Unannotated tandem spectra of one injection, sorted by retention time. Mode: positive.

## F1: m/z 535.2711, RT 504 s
535.270 100, 533.255 6, 508.281 3, 507.278 16, 447.216 4, 435.257 3, 355.070 8, 285.010 4, 223.063 5, 177.089 4

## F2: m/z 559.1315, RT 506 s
559.132 100, 557.412 3, 357.068 2, 309.167 2, 211.095 2, 197.081 3, 181.085 2, 179.069 3, 158.968 2, 123.044 6

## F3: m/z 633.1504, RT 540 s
633.150 100, 631.455 2, 494.490 2, 358.067 2, 357.070 3, 267.002 2, 209.079 3, 197.080 3, 193.085 2, 179.069 2

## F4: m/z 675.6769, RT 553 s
339.345 15, 338.343 59, 322.320 5, 321.316 15, 303.307 14, 185.077 5, 184.074 100, 135.118 4, 123.118 4, 111.118 4

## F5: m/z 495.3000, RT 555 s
495.299 100, 493.273 8, 493.225 11, 253.105 11, 251.124 7, 237.109 10, 193.084 9, 181.082 12, 179.069 8, 123.044 16

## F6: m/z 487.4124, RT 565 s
487.412 100, 485.359 4, 283.115 4, 237.109 4, 209.081 4, 197.080 6, 196.866 4, 181.083 4, 137.059 6, 123.043 13

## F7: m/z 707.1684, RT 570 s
707.167 100, 357.063 1, 356.074 2, 267.119 1, 211.096 1, 209.078 2, 195.103 2, 193.084 2, 137.058 2, 123.041 2

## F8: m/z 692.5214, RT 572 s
314.278 6, 313.274 21, 282.280 7, 265.272 19, 264.270 100

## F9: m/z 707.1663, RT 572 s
707.171 100, 295.156 8, 253.106 9, 237.112 11, 235.139 8, 198.867 9, 197.080 12, 193.085 10, 181.085 9, 123.043 18

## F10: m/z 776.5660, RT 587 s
776.565 100, 773.524 6, 773.411 6, 255.121 9, 251.124 6, 237.112 6, 197.078 9, 181.085 8, 137.058 7, 123.043 16

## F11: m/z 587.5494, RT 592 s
587.549 100, 585.484 9, 267.121 3, 253.105 4, 237.109 3, 209.080 5, 197.079 5, 181.084 3, 179.071 4, 123.042 7

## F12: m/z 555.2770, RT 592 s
553.286 100, 251.126 47, 237.110 65, 209.079 41, 197.080 45, 195.100 47, 193.082 44, 181.085 57, 177.090 44, 123.042 76

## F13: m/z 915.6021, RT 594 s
915.601 100, 516.327 1, 515.317 2, 137.059 1, 123.044 1

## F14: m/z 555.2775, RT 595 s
553.288 71, 295.151 44, 237.110 79, 209.079 44, 197.079 44, 195.099 56, 193.083 49, 181.085 59, 179.069 48, 123.043 100

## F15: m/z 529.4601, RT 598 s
529.460 100, 527.444 16, 311.151 3, 237.112 4, 209.079 6, 197.079 3, 195.100 3, 193.084 5, 137.057 3, 123.044 6

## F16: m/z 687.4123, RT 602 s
687.417 100, 685.576 21, 685.531 13, 685.435 88, 685.340 13, 323.149 13, 311.146 13, 237.108 16, 137.058 15, 123.044 28

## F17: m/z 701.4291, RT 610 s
701.432 100, 699.549 5, 323.150 3, 237.110 4, 235.133 3, 221.116 3, 197.078 4, 181.085 6, 137.060 4, 123.043 8

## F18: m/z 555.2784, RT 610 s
553.289 66, 295.152 40, 251.129 43, 237.109 82, 223.096 42, 197.080 60, 193.083 47, 181.086 54, 137.059 41, 123.043 100

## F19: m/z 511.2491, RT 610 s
283.267 12, 282.280 19, 265.273 28, 264.270 100, 256.266 14, 252.271 13, 251.124 12, 237.112 19, 209.079 18, 123.044 18

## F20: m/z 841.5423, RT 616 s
841.542 100, 665.507 4, 560.289 4, 559.286 8, 538.307 4, 537.306 10, 251.128 4, 151.073 3, 137.058 3, 123.042 4

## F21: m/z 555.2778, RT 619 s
553.273 48, 295.152 42, 251.125 41, 237.111 79, 195.099 38, 193.082 36, 181.084 44, 179.071 40, 137.059 48, 123.042 100

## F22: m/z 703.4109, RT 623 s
703.410 39, 701.576 14, 701.431 14, 672.388 35, 671.384 100, 645.366 16, 483.226 11, 197.082 11, 195.099 12, 123.042 11

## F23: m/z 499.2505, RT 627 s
295.151 36, 237.112 78, 197.078 32, 195.100 44, 193.085 38, 181.085 53, 179.069 58, 177.090 33, 137.058 47, 123.043 100

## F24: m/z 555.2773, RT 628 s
555.274 52, 553.267 50, 311.147 51, 253.106 48, 237.111 82, 209.080 48, 195.100 69, 181.085 58, 179.069 48, 123.043 100

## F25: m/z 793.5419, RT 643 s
793.543 100, 617.513 4, 538.310 3, 537.302 10, 512.293 3, 511.292 8, 237.108 4, 216.924 6, 193.085 4, 123.043 7

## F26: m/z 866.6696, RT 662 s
866.668 100, 809.621 1, 808.628 2, 216.924 1, 195.100 1, 193.084 1, 123.042 1

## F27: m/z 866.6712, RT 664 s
866.672 100, 809.635 2, 808.626 4, 753.548 1, 323.149 1, 237.114 1, 197.081 1, 195.102 1, 137.058 1, 123.042 2

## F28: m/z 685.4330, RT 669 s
685.434 100, 237.112 8, 226.954 10, 216.924 9, 197.080 7, 195.101 7, 181.085 8, 179.068 9, 137.060 9, 123.042 17

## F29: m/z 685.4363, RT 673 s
685.436 100

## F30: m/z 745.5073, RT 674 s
687.444 7, 686.438 31, 685.434 52, 237.111 9, 226.952 7, 216.924 10, 197.081 10, 179.067 8, 123.042 12, 83.062 100

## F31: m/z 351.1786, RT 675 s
351.175 57, 349.190 20, 349.162 24, 293.137 100, 237.110 24, 235.096 52, 193.085 30, 181.082 17, 123.044 33, 90.977 17

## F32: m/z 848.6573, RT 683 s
848.657 100, 484.326 1, 216.925 1, 195.102 1, 123.044 1

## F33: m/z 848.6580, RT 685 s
848.658 100

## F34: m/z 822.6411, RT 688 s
822.642 100, 646.605 2, 628.597 2, 351.180 3, 295.150 2, 264.269 6, 237.112 2, 226.952 5, 137.060 2, 123.043 3

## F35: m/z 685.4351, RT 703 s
685.435 100, 683.628 10, 253.105 6, 251.126 4, 237.110 4, 226.952 7, 195.101 6, 181.084 6, 137.057 5, 123.044 10

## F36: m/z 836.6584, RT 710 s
836.657 100, 642.617 1, 430.915 1, 264.269 2, 253.104 1, 237.112 1, 226.952 4, 195.098 1, 158.964 1, 137.057 1

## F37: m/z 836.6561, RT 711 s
836.656 100, 660.626 1, 430.916 1, 264.269 1, 237.110 1, 226.952 3, 181.084 1, 158.964 1, 137.058 1, 123.042 1

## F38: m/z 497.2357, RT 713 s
295.151 31, 253.105 30, 237.110 59, 235.130 32, 226.952 81, 209.079 27, 193.084 46, 158.964 100, 123.043 77, 90.979 57

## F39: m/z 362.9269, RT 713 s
361.272 29, 307.155 21, 305.136 22, 237.111 29, 226.950 23, 209.080 15, 193.084 29, 179.069 18, 158.965 65, 90.978 100

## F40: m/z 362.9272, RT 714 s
361.270 23, 361.230 18, 307.150 21, 305.170 15, 305.136 19, 226.953 45, 193.083 22, 179.068 16, 158.965 61, 90.977 100

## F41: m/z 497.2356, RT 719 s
495.255 33, 295.151 35, 253.105 32, 237.109 49, 226.953 35, 181.085 45, 179.067 32, 158.965 100, 123.043 55, 90.978 38

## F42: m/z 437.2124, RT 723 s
435.221 82, 251.127 47, 237.110 100, 209.079 84, 193.086 50, 191.070 37, 175.035 37, 162.997 47, 123.043 59, 121.062 42

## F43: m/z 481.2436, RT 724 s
479.249 100, 295.152 32, 237.111 63, 216.923 54, 193.084 35, 179.071 45, 158.966 63, 137.058 34, 123.042 74, 90.977 32

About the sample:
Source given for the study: fish gut microbiome
Mass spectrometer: maXis
Method: maXis LC-MS/MS
Material: gut microbiome culture with seaweed
Title: Seaweed Digestion Cultures
Accession: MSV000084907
